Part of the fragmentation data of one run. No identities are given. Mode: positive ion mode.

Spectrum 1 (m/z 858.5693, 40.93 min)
207.997 999
673.515 399
120.966 188
651.532 132
184.072 52
771.487 46
110.021 37
91.054 36
95.085 28
107.085 26

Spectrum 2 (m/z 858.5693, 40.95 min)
673.541 999
771.511 488
651.529 143
760.611 114
207.888 88
772.420 57
672.799 50
800.771 32
841.831 31
761.327 29

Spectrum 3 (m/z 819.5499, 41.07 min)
634.608 999
801.483 209
447.437 150
633.488 138
784.292 137
578.314 135
448.423 114
506.490 85
459.438 82
759.817 75

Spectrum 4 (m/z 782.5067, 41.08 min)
219.174 999
260.164 445
303.169 188
346.175 179
184.073 67
203.142 30
234.185 13

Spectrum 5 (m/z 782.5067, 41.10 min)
564.340 999
346.184 325
260.116 317
219.114 68
303.126 60
782.515 26
723.620 25
764.640 17
184.065 14
641.539 14

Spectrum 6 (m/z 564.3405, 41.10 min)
219.174 999
260.164 340
346.175 293
303.170 14

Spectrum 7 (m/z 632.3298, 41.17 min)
576.281 999
163.032 593
519.982 233
347.305 127
501.476 94
588.503 92
530.472 60
614.548 45
341.397 45
179.087 42

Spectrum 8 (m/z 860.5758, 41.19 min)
675.608 999
773.616 505
653.654 198
762.566 194
719.534 148
843.734 135
549.155 113
786.536 95
674.930 93
842.654 81

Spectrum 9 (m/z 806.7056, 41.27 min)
797.684 999
763.545 714
665.501 537
184.081 461
719.521 454
788.574 449
336.121 351
789.536 317
435.288 316
747.712 288

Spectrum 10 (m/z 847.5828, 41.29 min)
770.632 999
804.586 890
662.655 800
788.513 675
829.380 522
565.382 510
634.250 483
552.406 468
566.401 450
724.599 450

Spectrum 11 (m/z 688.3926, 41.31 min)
670.342 999
625.714 778
432.515 487
405.451 376
349.255 373
530.013 301
265.175 287
603.072 276
628.365 221
485.203 218

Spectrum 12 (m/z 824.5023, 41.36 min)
824.506 999
184.073 279
588.329 196
587.327 144
369.160 113
368.157 107
219.173 73
606.340 71
387.171 70
220.177 69

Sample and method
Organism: Mus musculus
Instrument: LTQ Orbitrap Velos
Preparation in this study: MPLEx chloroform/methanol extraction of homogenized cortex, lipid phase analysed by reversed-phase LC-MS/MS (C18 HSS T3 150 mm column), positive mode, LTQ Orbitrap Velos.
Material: brain cortex
Method: LC-MS/MS lipidomics, positive mode, C18 150 mm
Time: 6 days
Strain: C57BL/6J
Treatment: mock (PBS)
Extract: MPLEx chloroform/methanol, lipid phase
Data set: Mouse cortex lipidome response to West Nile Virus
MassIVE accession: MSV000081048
